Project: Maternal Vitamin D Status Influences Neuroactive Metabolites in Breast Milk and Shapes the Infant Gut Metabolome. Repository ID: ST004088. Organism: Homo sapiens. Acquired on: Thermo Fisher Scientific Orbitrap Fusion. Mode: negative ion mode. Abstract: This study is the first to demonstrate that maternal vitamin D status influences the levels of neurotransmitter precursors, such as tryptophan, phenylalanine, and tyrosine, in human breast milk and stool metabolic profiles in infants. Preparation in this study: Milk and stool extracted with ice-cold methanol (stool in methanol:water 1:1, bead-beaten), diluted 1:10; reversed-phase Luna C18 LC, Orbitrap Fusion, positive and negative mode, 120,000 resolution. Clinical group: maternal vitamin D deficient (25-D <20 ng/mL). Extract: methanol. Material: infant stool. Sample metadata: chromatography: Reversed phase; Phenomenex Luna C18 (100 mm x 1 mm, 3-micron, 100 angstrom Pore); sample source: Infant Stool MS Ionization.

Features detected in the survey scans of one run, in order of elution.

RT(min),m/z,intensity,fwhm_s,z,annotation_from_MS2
22.42,116.928,4.6e5,5,-,
22.47,158.082,1.2e5,2,-,
22.53,116.928,4.7e5,10,-,
22.56,415.281,4.8e5,11,-,
22.61,158.082,1.3e5,8,-,
22.62,116.928,4.6e5,3,-,
22.67,116.928,4.7e5,4,-,
22.69,158.082,1.2e5,2,-,
22.74,168.989,7.5e5,82,-,
22.75,158.082,1.3e5,5,-,
22.79,116.928,4.8e5,4,-,
22.84,158.082,1.2e5,7,-,
22.89,116.928,4.9e5,10,-,
23.06,116.928,4.9e5,3,-,
23.16,116.928,4.7e5,8,-,
23.25,116.928,4.9e5,7,-,
23.33,116.928,4.5e5,4,-,
23.40,116.928,4.9e5,7,-,
23.41,297.243,1.6e6,10,1,
23.41,365.230,1.2e5,11,1,
23.53,116.928,4.9e5,5,-,
23.55,285.243,3.4e5,10,1,
23.56,116.928,4.7e5,2,-,
23.58,168.989,7.1e5,17,-,
23.64,116.928,4.5e5,9,-,
23.69,429.297,1.7e6,11,1,C22H41N2O6-
23.76,116.928,4.8e5,3,-,
23.85,116.928,4.8e5,7,-,
23.86,462.963,1.2e6,193,-,
23.86,418.973,2.1e5,124,-,
23.87,383.153,1.5e5,23,1,
23.89,168.989,7.1e5,26,-,
23.89,158.082,1.2e5,8,-,
23.94,116.928,4.9e5,5,-,
24.03,116.928,4.9e5,4,-,
24.17,463.966,1.3e5,183,-,
24.22,168.989,6.9e5,18,-,
24.27,116.928,5.1e5,5,-,
24.37,116.928,5.0e5,9,-,
24.49,116.928,4.9e5,7,-,
24.51,168.989,6.9e5,39,-,
24.55,480.309,1.7e5,10,1,
24.57,250.145,1.5e5,11,1,
24.62,116.928,4.7e5,4,-,
24.65,568.361,5.9e5,9,1,LPC 18:0; C26H54NO7P [M+HCOO]-
24.68,116.928,4.8e5,5,-,
24.74,116.928,4.1e5,4,-,
24.76,116.928,4.5e5,15,-,
24.76,367.246,1.9e5,9,1,
24.83,599.525,3.8e6,10,1,
24.83,399.184,3.2e5,4,1,
24.83,335.236,2.9e5,16,1,
24.83,621.507,1.5e5,13,1,
24.86,299.259,1.5e7,13,1,
25.05,116.928,4.4e5,8,-,
25.14,116.928,4.6e5,6,-,
25.15,168.989,6.8e5,32,-,
25.33,116.928,4.7e5,12,-,
25.40,411.184,3.5e5,30,1,
25.41,116.928,4.7e5,7,-,
25.46,116.928,4.6e5,6,-,
25.51,297.243,3.9e5,8,1,
25.67,116.928,4.5e5,3,-,
25.72,116.928,4.6e5,4,-,
25.76,168.989,6.5e5,8,-,
25.77,116.928,4.6e5,3,-,
25.79,116.928,4.4e5,4,-,
26.11,116.928,4.1e5,3,-,
26.26,472.245,5.9e5,44,-,
26.34,471.242,2.1e6,44,-,
26.48,116.928,4.3e5,11,-,
26.63,168.989,5.6e5,12,-,
26.64,116.928,3.7e5,2,-,
26.71,116.928,3.7e5,5,-,
26.75,168.989,6.1e5,32,-,
26.87,116.928,3.9e5,2,-,
26.98,116.928,4.1e5,8,-,
26.99,144.923,1.2e5,3,-,
27.02,115.921,1.2e5,10,-,
27.07,144.923,1.3e5,4,-,
27.15,116.928,3.6e5,5,-,
27.19,116.928,3.3e5,2,-,
27.23,116.928,3.4e5,3,-,
27.26,116.928,3.3e5,3,-,
27.27,168.989,6.0e5,32,-,
27.32,116.928,3.0e5,5,-,
27.52,116.928,2.8e5,7,-,
27.52,365.246,2.3e5,3,1,
27.52,375.275,2.0e5,4,1,
27.52,353.142,1.3e5,3,1,
27.64,116.928,2.8e5,5,-,
27.71,116.928,2.7e5,9,-,
27.90,168.989,5.3e5,30,-,
27.91,116.928,2.0e5,5,-,
28.00,116.928,2.0e5,3,-,
28.05,134.895,1.4e5,3,-,
28.05,116.928,1.8e5,3,-,
28.07,379.158,5.4e5,3,1,
28.07,115.921,1.3e5,3,-,
28.11,144.923,1.4e5,8,-,
28.12,116.928,2.2e5,4,-,
28.12,134.895,1.7e5,5,-,
28.12,115.921,1.3e5,1,-,
28.12,115.921,1.2e5,5,-,
28.16,116.928,2.0e5,4,-,
28.25,116.928,1.9e5,6,-,
28.25,134.895,1.6e5,9,-,
28.25,115.921,1.3e5,8,-,
28.26,144.923,1.3e5,12,-,
28.34,116.928,1.8e5,5,-,
28.41,168.989,4.4e5,52,-,
28.41,116.928,1.7e5,6,-,
28.43,115.921,1.2e5,5,-,
28.50,144.923,1.4e5,9,-,
28.52,134.895,1.2e5,5,-,
28.56,115.921,1.3e5,6,-,
28.57,116.928,1.7e5,3,-,
28.58,379.158,1.4e5,6,1,
28.62,144.923,1.5e5,4,-,
28.66,116.928,1.6e5,3,-,
28.66,144.923,1.2e5,3,-,
28.71,115.921,1.3e5,3,-,
28.71,116.928,1.6e5,4,-,
28.71,144.923,1.4e5,5,-,
28.83,116.928,1.7e5,8,-,
28.84,115.921,1.5e5,15,-,
28.84,144.923,1.4e5,5,-,
28.96,116.928,1.5e5,5,-,
28.96,144.923,1.4e5,4,-,
29.02,144.923,1.3e5,4,-,
29.07,100.934,1.2e5,3,-,
29.08,115.921,1.5e5,9,-,
29.09,116.928,1.6e5,10,-,
29.22,144.923,1.7e5,3,-,
29.22,115.921,1.4e5,3,-,
29.22,100.934,1.4e5,2,-,
29.28,355.158,1.8e6,12,1,
29.28,617.482,3.6e5,6,1,
29.28,375.293,2.4e5,12,1,
29.28,519.391,2.0e5,12,1,
29.28,331.264,1.7e5,6,1,
29.28,115.921,1.7e5,5,-,
29.31,255.233,7.1e5,9,1,
29.31,511.473,1.5e5,9,1,
29.33,144.923,1.9e5,4,1,
29.33,100.934,1.6e5,4,-,
29.36,100.934,1.5e5,2,-,
29.38,115.921,1.5e5,5,-,
29.42,100.934,1.5e5,4,-,
29.45,134.895,2.9e5,2,-,
29.45,116.928,1.7e5,8,-,
29.45,115.921,1.5e5,2,-,
29.47,115.921,1.4e5,3,-,
29.49,134.895,3.1e5,5,-,
29.57,115.921,1.5e5,2,-,
29.58,144.923,1.3e5,6,-,
29.63,519.391,1.4e5,11,1,
29.64,381.174,1.1e6,14,1,
29.66,281.249,6.5e5,9,1,
29.66,617.482,2.3e5,13,1,
29.66,134.895,2.0e5,9,-,
29.66,563.504,1.6e5,9,1,
29.72,115.921,1.6e5,9,-,
29.73,144.923,1.6e5,8,-,
29.73,100.934,1.3e5,7,-,
29.77,134.895,1.8e5,14,-,
29.78,115.921,1.4e5,4,-,
29.79,116.928,1.5e5,15,-,
29.80,144.923,1.3e5,4,-,
29.91,115.921,1.2e5,4,-,
29.92,144.923,1.4e5,8,-,
30.00,144.923,1.5e5,6,-,
30.01,134.895,1.5e5,3,-,
30.01,116.928,1.3e5,4,-,
30.01,100.934,1.2e5,7,-,
30.06,116.928,1.4e5,4,-,
30.06,115.921,1.3e5,6,-,
30.09,144.923,1.4e5,4,-,
30.12,116.928,1.3e5,3,-,
30.14,115.921,1.5e5,5,-,
30.24,115.921,1.2e5,8,-,
30.33,116.928,1.2e5,5,-,
30.34,115.921,1.2e5,3,-,
30.38,116.928,1.5e5,4,-,
30.38,115.921,1.3e5,4,-,
30.44,363.972,1.2e6,153,1,
30.44,144.923,1.6e5,2,-,
30.44,115.921,1.3e5,4,-,
30.44,100.934,1.2e5,13,-,
30.53,115.921,1.2e5,4,-,
30.56,115.921,1.2e5,3,-,
30.61,116.928,1.4e5,3,-,
30.61,115.921,1.3e5,5,-,
30.62,144.923,1.4e5,13,-,
30.67,319.983,5.4e5,88,1,
30.67,115.921,1.6e5,10,-,
30.70,318.979,8.4e6,81,-,
30.80,116.928,1.6e5,8,-,
30.80,144.923,1.4e5,9,-,
30.80,100.934,1.2e5,5,-,
